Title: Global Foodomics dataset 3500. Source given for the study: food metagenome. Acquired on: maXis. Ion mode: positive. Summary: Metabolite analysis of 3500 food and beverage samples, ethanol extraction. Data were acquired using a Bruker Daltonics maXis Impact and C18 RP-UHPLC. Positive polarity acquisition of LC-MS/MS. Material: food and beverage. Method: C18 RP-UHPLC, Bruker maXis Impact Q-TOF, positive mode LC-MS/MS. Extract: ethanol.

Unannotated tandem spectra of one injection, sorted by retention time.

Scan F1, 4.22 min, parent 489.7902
mz	height
229.157	100
340.165	85
226.121	69
326.212	61
173.131	58
453.251	28
341.169	19
198.126	17
70.066	16
425.256	15
86.098	15
230.161	14
243.112	12
327.214	11
115.087	10
312.170	9
454.253	9
227.124	8
323.139	7
201.125	7
174.133	7
437.217	7
198.090	5
426.254	4
195.115	4
408.230	4
295.144	4
436.228	4
126.056	3
128.109	3
409.226	3
357.194	3
213.129	3
356.196	3
183.153	2
228.134	2

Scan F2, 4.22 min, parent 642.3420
mz	height
243.137	100
242.153	76
619.328	48
136.077	47
260.164	36
240.100	33
269.127	30
197.131	29
132.103	28
86.098	27
372.182	24
354.170	24
102.056	23
377.702	20
101.072	17
620.331	17
129.068	16
286.155	16
562.305	16
258.111	15
84.046	14
432.193	14
244.139	13
371.199	12
215.142	10
512.765	10
534.309	10
378.204	10
334.181	9
147.078	9
449.220	9
249.163	8
389.207	8
448.241	7
513.266	7
602.301	7

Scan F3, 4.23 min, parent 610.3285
mz	height
217.136	100
227.105	49
129.104	40
326.174	39
525.275	34
245.130	34
143.120	27
525.779	22
403.215	21
263.143	21
333.186	21
186.126	20
120.082	20
480.248	18
70.067	17
199.110	16
218.140	14
171.115	13
276.162	13
473.244	10
169.099	10
327.179	9
526.275	9
579.326	8
246.136	8
374.175	8
403.712	8
228.109	7
141.104	6
471.232	6
476.750	6
481.252	5
502.269	5
226.162	5
72.082	5
268.168	5

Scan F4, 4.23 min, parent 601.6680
mz	height
217.136	100
227.105	80
143.120	42
199.111	40
120.082	39
326.176	36
245.131	34
129.104	33
544.964	23
171.115	22
218.139	19
545.301	19
70.066	17
169.098	14
186.126	13
240.135	12
374.176	12
473.245	12
545.635	11
243.136	9
141.106	9
246.134	9
244.091	9
72.083	9
462.241	9
228.109	9
201.126	9
333.198	8
471.227	8
327.178	8
216.101	7
102.056	7
375.186	7
445.250	7
590.339	6
315.167	6

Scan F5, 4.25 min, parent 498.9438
mz	height
120.082	100
219.151	43
217.136	31
227.105	29
129.103	28
247.146	19
169.099	16
186.126	15
141.104	15
199.110	14
245.131	12
326.174	12
461.277	11
121.085	9
467.260	9
258.148	8
70.066	8
220.154	7
276.159	6
333.195	6
467.763	6
462.241	6
218.139	5
404.255	5
201.126	4
316.169	4
315.171	4
84.082	4
248.149	4
318.184	4
240.136	4
147.114	4
228.108	4
103.056	4
374.175	4
72.082	3

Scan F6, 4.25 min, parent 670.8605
mz	height
201.125	100
634.337	71
173.130	64
300.195	53
270.123	31
136.077	30
635.341	24
129.103	23
157.135	22
217.136	19
226.121	16
502.282	15
337.227	15
110.072	13
245.131	12
521.265	12
537.283	12
202.128	11
86.098	11
365.222	11
235.147	11
480.261	11
439.734	10
301.198	10
405.734	10
261.126	9
389.186	9
521.768	8
474.287	8
233.130	8
174.134	7
617.312	7
284.141	7
155.085	7
317.673	6
440.234	6

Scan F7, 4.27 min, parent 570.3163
mz	height
120.082	100
219.152	67
227.105	36
217.136	32
247.147	26
129.104	22
169.099	19
199.110	17
141.104	16
326.175	15
245.131	14
186.126	11
220.155	10
121.085	9
240.137	9
70.067	8
462.240	6
374.176	5
333.196	5
360.228	5
316.170	5
218.140	5
133.062	5
228.108	5
248.150	4
473.246	4
507.791	4
464.255	4
542.335	4
315.170	4
327.179	3
443.265	3
318.185	3
445.249	3
72.082	3
84.082	3

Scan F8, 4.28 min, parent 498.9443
mz	height
120.082	100
219.153	37
227.105	26
129.104	26
217.136	25
186.126	17
247.146	16
141.104	15
199.110	14
169.099	13
326.175	10
121.086	10
461.279	9
258.148	8
245.131	8
220.155	6
70.066	6
276.160	6
467.263	6
218.139	5
467.761	5
462.240	5
201.125	5
333.194	5
84.082	4
404.257	4
316.170	4
240.138	4
130.088	4
147.115	4
318.185	3
228.109	3
315.173	3
374.175	3
473.243	3
462.275	3

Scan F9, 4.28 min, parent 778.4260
mz	height
292.133	100
136.077	81
421.177	59
778.426	54
181.099	48
568.341	31
169.135	26
769.444	24
197.131	22
568.843	21
275.106	21
293.135	16
422.180	16
258.112	15
770.445	12
730.387	12
264.138	11
573.322	10
632.863	9
617.301	9
310.216	9
720.893	9
633.364	9
116.072	8
721.395	8
404.150	8
569.344	8
137.080	7
182.102	6
280.168	6
326.174	6
258.081	5
731.389	5
518.230	5
367.238	4
230.118	4

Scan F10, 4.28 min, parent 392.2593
mz	height
120.082	100
233.168	23
86.098	15
121.085	9
245.189	7
234.171	3
261.163	2
103.055	2
132.104	2

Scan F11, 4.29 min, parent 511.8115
mz	height
245.116	100
455.271	49
171.151	41
342.186	37
185.167	36
136.077	33
233.130	31
508.766	26
120.082	24
86.098	23
427.275	23
509.263	23
217.137	20
452.225	17
405.734	16
70.066	16
261.126	15
195.116	14
472.298	14
235.148	13
452.729	12
355.166	12
229.158	11
358.218	11
226.122	11
173.130	11
72.082	10
126.057	10
343.189	10
227.102	10
261.165	10
473.298	10
199.141	9
326.214	9
453.225	9
168.123	9

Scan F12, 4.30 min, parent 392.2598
mz	height
120.082	100
86.098	21
136.077	18
233.168	17
121.086	9
249.163	7
245.189	5
132.103	3
277.158	3
103.055	2
234.172	2
261.162	2

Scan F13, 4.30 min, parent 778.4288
mz	height
136.077	100
292.133	91
778.435	70
421.178	56
534.263	54
249.163	52
277.158	52
258.112	51
181.099	45
647.349	41
406.203	36
371.197	32
568.343	26
169.135	25
197.131	24
769.445	20
275.107	19
240.101	18
423.230	18
568.843	18
293.136	16
535.266	15
373.250	15
353.188	15
422.181	15
619.353	14
355.239	14
648.353	14
264.137	11
484.283	10
632.864	10
770.448	10
242.153	10
730.386	10
502.294	9
569.346	9

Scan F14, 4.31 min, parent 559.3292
mz	height
185.167	100
136.077	48
244.132	45
213.162	36
86.097	34
244.097	34
217.137	26
147.078	19
358.142	19
230.117	16
435.278	15
322.192	14
200.142	13
245.132	13
337.229	13
228.137	12
471.225	11
72.082	10
186.171	10
305.164	10
548.364	10
216.102	9
130.051	9
120.081	9
155.083	8
365.222	8
227.106	8
235.147	7
502.282	7
110.073	7
226.086	7
261.126	6
357.179	6
70.067	6
253.170	6
327.208	5

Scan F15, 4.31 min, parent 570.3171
mz	height
120.082	100
219.152	64
473.281	54
217.137	44
227.106	38
525.266	31
247.147	30
136.077	29
245.131	24
129.104	23
169.100	21
525.767	18
376.229	17
441.222	17
197.131	16
474.286	16
326.174	15
199.110	15
70.067	14
141.104	14
561.259	12
169.136	12
185.168	12
186.126	11
220.156	10
121.086	10
441.724	9
218.140	8
133.063	8
526.269	7
240.137	7
244.131	7
248.152	7
462.242	7
394.198	7
72.082	6

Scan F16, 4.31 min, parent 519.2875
mz	height
136.078	100
116.072	39
292.134	28
129.105	26
181.099	25
169.136	25
120.082	18
197.133	16
155.084	16
275.106	15
70.066	14
421.175	14
209.095	12
284.143	10
86.098	9
227.106	9
313.695	8
258.112	8
110.071	8
293.138	8
217.137	8
410.251	7
137.078	7
355.163	7
338.142	7
393.239	6
233.130	6
245.116	6
353.238	6
84.082	6
112.086	6
127.086	6
336.211	6
264.136	6
182.101	6
235.146	5

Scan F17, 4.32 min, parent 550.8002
mz	height
230.117	100
337.228	42
136.077	38
155.084	30
365.223	24
217.137	22
235.147	21
183.151	20
245.131	16
252.138	16
213.090	16
70.067	13
263.143	12
231.120	12
399.209	12
338.232	9
133.062	7
240.174	7
366.227	6
484.298	5
137.079	5
211.147	4
360.198	4
236.151	4
218.139	3
253.139	3
120.082	3
371.215	3
246.135	3
268.170	3
224.143	2
184.154	2
400.210	2
115.088	2
468.268	2
302.154	2

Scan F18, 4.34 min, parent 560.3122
mz	height
136.077	100
244.132	68
230.116	61
185.168	60
217.136	59
235.148	46
245.133	35
337.228	33
213.163	29
171.093	27
147.078	26
144.083	23
365.219	21
120.082	20
183.154	20
70.067	20
227.103	17
137.080	15
263.142	13
261.125	13
155.084	12
130.053	12
327.151	11
233.133	11
555.780	11
110.072	10
431.231	10
186.172	10
218.137	10
266.115	10
184.075	9
252.140	9
228.137	8
430.720	8
129.103	7
244.094	7

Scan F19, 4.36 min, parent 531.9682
mz	height
120.082	100
219.152	52
217.136	34
227.105	33
129.104	29
247.147	22
169.099	19
141.104	17
326.175	13
199.111	12
186.125	12
245.131	12
516.795	11
240.138	10
246.183	10
121.087	8
517.299	8
462.242	8
220.155	7
70.067	7
84.082	6
218.138	5
333.198	5
374.177	4
318.189	4
72.083	4
201.125	4
316.170	4
443.271	4
258.148	4
473.245	3
248.150	3
315.174	3
228.108	3
503.325	3
297.163	3

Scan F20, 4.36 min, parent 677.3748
mz	height
245.132	100
217.137	92
360.196	83
219.152	52
247.147	46
120.082	45
263.143	35
169.099	33
431.235	28
316.169	27
213.126	22
318.185	20
361.200	19
246.135	17
141.103	14
218.140	14
116.072	13
562.311	10
415.239	10
677.377	10
432.239	9
534.318	9
248.151	8
296.166	7
227.105	6
288.174	6
220.154	5
264.146	5
70.067	5
420.236	4
317.170	4
121.085	4
319.190	3
416.242	3
392.204	3
563.315	3

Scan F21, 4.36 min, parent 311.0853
mz	height
156.079	100
156.013	42
108.046	33
311.085	20
92.051	16
245.106	13
154.063	11
218.025	9
155.070	8
173.061	8
157.082	6
230.083	5
141.055	4
127.052	3
125.060	3
110.062	2
157.017	2

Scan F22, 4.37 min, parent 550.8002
mz	height
230.117	100
136.078	48
245.119	37
365.224	37
337.227	37
183.152	30
217.136	29
213.092	25
252.137	23
235.146	23
155.083	22
70.067	18
259.159	14
120.084	14
263.140	14
129.105	13
399.208	11
231.125	10
137.080	9
333.071	9
338.229	9
366.228	8
86.098	7
133.059	7
143.121	7
253.144	7
261.124	7
264.139	7
226.118	6
256.150	6
230.079	6
116.070	6
240.181	6
232.106	5
269.169	5
287.152	5

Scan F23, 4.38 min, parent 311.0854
mz	height
156.079	100
156.013	39
108.046	38
92.051	20
311.085	17
245.107	12
154.063	10
155.071	9
173.061	8
218.026	7
157.081	6
230.083	4
127.051	4
141.055	4
125.059	3
157.017	3
110.062	3
109.048	2

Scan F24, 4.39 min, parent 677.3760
mz	height
245.132	100
217.137	96
360.197	77
219.151	65
120.083	58
247.148	49
213.126	46
169.099	32
316.169	30
263.142	28
431.236	28
318.186	20
246.134	18
116.072	15
218.140	15
227.107	13
141.103	12
361.201	12
677.374	9
70.066	9
220.158	8
415.240	8
296.165	8
121.086	7
326.178	7
432.241	7
562.309	7
264.146	6
534.312	6
248.149	5
387.242	5
129.104	5
199.113	5
288.173	5
157.137	4
317.173	4

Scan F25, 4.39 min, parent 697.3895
mz	height
136.077	100
249.162	49
277.158	33
464.758	13
183.153	13
268.169	13
181.101	13
530.345	12
137.080	12
86.097	11
292.135	11
157.137	11
129.102	10
175.122	9
351.207	9
645.373	8
155.082	8
266.115	8
278.161	7
399.172	7
279.137	7
465.260	7
250.159	7
226.122	7
531.343	7
367.236	6
695.431	6
349.156	6
379.201	6
211.149	6
240.172	6
578.331	5
256.148	5
450.279	5
120.082	5
303.219	5

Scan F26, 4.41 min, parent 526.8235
mz	height
404.733	100
183.152	88
342.208	82
390.735	67
155.084	53
405.234	51
70.066	46
410.256	44
391.238	42
342.709	36
127.088	30
467.280	28
356.205	26
211.147	25
313.697	24
342.241	22
240.161	18
254.157	17
317.200	16
132.104	16
393.231	15
447.278	14
331.200	13
229.136	13
382.263	13
283.171	13
439.284	12
245.189	12
405.734	12
356.707	11
468.284	11
86.098	11
331.698	10
427.282	10
184.155	10
391.738	9

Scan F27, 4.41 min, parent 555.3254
mz	height
233.168	100
120.082	66
261.164	53
295.169	34
86.098	27
234.171	16
182.084	15
262.167	11
199.182	11
296.173	6
136.077	6
121.086	6
227.179	5
374.248	4
165.056	3

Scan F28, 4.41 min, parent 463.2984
mz	height
120.082	100
191.121	85
219.116	42
223.159	30
86.098	27
251.153	26
130.051	26
147.078	25
211.147	24
461.294	22
245.189	22
110.072	20
183.152	19
192.123	14
178.136	10
233.168	10
121.086	9
260.164	6
220.117	6
308.202	6
421.289	5
324.231	5
252.158	4
261.164	4
246.196	4
224.160	4
70.066	4
433.301	3
319.218	3
348.207	3
84.045	3
206.133	3
138.068	3
132.105	2
212.148	2
184.153	2

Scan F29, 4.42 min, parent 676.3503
mz	height
263.143	100
226.159	24
264.146	17
376.174	15
217.136	13
129.104	11
245.132	11
120.082	10
166.089	10
389.225	9
676.349	9
229.104	9
70.067	8
326.175	8
104.054	8
201.108	8
181.100	8
209.095	8
213.126	6
136.077	6
157.135	6
169.136	6
226.123	5
588.309	5
374.176	5
633.352	5
431.229	4
261.126	4
197.132	4
536.296	4
377.177	4
371.214	3
115.087	3
392.191	3
417.226	3
360.197	3

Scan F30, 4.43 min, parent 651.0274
mz	height
219.152	100
120.082	94
247.147	55
217.137	38
227.106	36
169.100	21
326.176	19
245.132	17
220.156	16
141.104	15
199.111	14
129.104	10
318.186	10
248.150	9
121.085	9
544.967	8
70.067	8
545.301	8
186.126	6
316.170	6
473.247	6
374.177	6
244.096	6
218.139	5
568.980	5
243.137	5
240.138	5
228.109	5
545.636	5
568.647	4
375.189	4
471.232	4
629.337	4
333.197	4
629.837	4
445.249	4

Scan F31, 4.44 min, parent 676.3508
mz	height
263.143	100
226.158	26
129.104	18
376.173	18
264.146	18
217.136	14
120.083	12
166.088	10
245.131	10
157.136	10
104.054	9
209.095	9
226.121	9
229.105	9
213.126	9
70.066	8
136.077	8
201.109	8
181.099	8
676.348	7
326.175	7
389.222	7
261.127	5
633.349	5
389.188	5
197.129	4
233.133	4
169.137	4
284.142	4
374.177	4
536.294	4
601.324	4
371.215	4
227.162	4
86.097	4
392.187	4

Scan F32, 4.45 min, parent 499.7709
mz	height
120.082	100
219.152	34
247.148	34
136.077	16
129.104	14
217.137	13
86.098	12
169.100	11
70.067	11
121.085	11
318.187	9
399.685	8
227.107	7
220.155	7
84.083	7
199.107	6
102.057	6
226.121	6
300.177	5
185.166	5
248.150	5
244.097	5
181.099	5
400.187	5
141.106	5
72.083	5
316.171	5
319.193	5
132.102	5
84.046	4
249.163	4
371.147	4
335.162	4
355.169	4
143.120	4
263.145	4

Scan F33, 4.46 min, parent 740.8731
mz	height
263.143	100
233.099	25
226.159	23
217.137	23
264.146	17
185.095	13
714.394	13
245.131	12
261.094	11
166.088	10
610.831	9
326.176	8
389.224	8
167.084	7
70.067	7
611.328	7
633.349	7
715.395	6
209.095	6
129.105	5
588.312	5
358.149	4
197.131	4
470.282	4
392.188	4
181.099	4
120.083	4
611.834	3
374.176	3
489.243	3
585.348	3
479.765	3
218.140	3
634.352	3
169.135	3
246.136	3

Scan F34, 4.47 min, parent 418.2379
mz	height
136.077	100
193.100	75
86.097	35
221.096	24
215.141	16
334.181	13
132.103	12
129.067	11
243.138	10
240.101	10
137.080	10
194.103	10
84.046	8
249.163	7
258.111	7
197.131	7
261.163	6
101.072	6
102.057	6
147.077	5
371.198	5
214.158	5
87.101	4
222.098	4
119.050	3
289.161	3
308.163	3
196.146	3
259.111	3
241.087	3
225.123	3
260.164	3
245.189	3
297.125	3
186.092	2
242.154	2

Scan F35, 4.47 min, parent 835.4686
mz	height
334.181	100
704.371	93
221.096	68
591.286	66
371.198	65
835.467	57
463.226	53
258.112	45
373.250	43
243.136	42
705.375	41
193.100	30
355.239	26
676.375	25
592.288	21
242.153	21
86.098	21
335.184	19
445.215	18
353.188	18
136.077	18
464.228	18
132.104	17
240.102	17
480.252	17
502.294	15
687.349	14
372.202	14
484.285	14
435.230	13
659.349	13
563.292	13
245.190	13
214.158	12
558.302	12
677.381	11

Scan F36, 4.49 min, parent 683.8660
mz	height
219.153	100
247.148	74
120.082	61
217.137	32
326.176	30
227.106	30
245.132	21
560.796	21
525.277	20
318.186	17
129.104	17
480.253	16
220.156	16
561.298	15
169.100	15
186.126	14
333.185	14
525.778	13
248.151	13
403.214	12
473.247	11
141.104	10
276.160	8
471.231	8
579.322	8
316.171	7
199.111	7
445.252	7
658.367	7
121.086	6
374.177	6
570.301	6
403.716	5
218.140	5
561.799	5
327.179	5

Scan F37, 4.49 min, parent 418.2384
mz	height
136.077	100
394.199	55
391.685	30
86.098	30
193.100	29
394.702	25
310.153	13
120.084	13
272.138	13
187.063	12
336.149	12
398.179	10
301.150	9
137.083	9
349.156	9
334.180	9
372.681	9
221.096	9
393.186	9
243.136	8
185.167	8
217.136	7
84.045	7
345.674	7
398.682	7
319.661	7
336.659	7
350.150	7
213.163	6
373.180	6
392.193	6
215.146	6
324.660	6
382.683	6
382.194	6
310.664	6

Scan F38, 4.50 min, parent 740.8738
mz	height
263.143	100
129.105	33
355.167	32
226.124	32
217.135	31
233.102	30
264.147	25
226.160	21
585.337	20
454.238	18
185.094	17
714.401	16
610.829	15
231.173	14
328.193	14
136.075	13
240.135	13
261.096	13
166.089	12
633.359	12
209.094	12
120.079	12
219.153	11
245.133	11
594.337	11
557.328	11
227.107	10
384.235	10
327.693	10
365.223	10
72.083	9
70.068	9
406.240	9
247.143	9
611.329	9
392.193	9

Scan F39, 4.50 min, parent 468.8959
mz	height
120.082	100
399.685	35
219.153	18
129.104	18
121.088	14
413.684	14
400.184	10
348.667	9
217.135	9
450.712	8
415.688	8
326.150	8
451.206	8
358.164	7
220.158	7
103.056	7
390.676	7
371.143	7
186.129	6
84.082	6
136.076	6
414.183	6
358.669	6
335.165	5
422.690	5
70.067	5
329.171	5
400.683	5
317.150	5
392.679	4
255.115	4
141.102	4
130.053	4
171.118	4
359.138	4
442.197	4

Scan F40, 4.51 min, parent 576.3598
mz	height
404.733	100
405.235	52
390.736	48
231.174	37
342.209	32
183.152	28
86.098	25
447.279	24
391.237	24
461.276	20
410.258	18
211.148	17
155.084	17
356.206	16
447.780	14
342.710	13
461.777	12
405.736	12
467.280	12
70.067	12
331.198	12
313.697	9
127.089	9
564.336	7
317.201	7
356.708	6
254.157	6
391.739	6
232.177	6
517.819	5
441.315	5
393.231	5
283.172	5
240.162	5
331.700	5
327.696	5
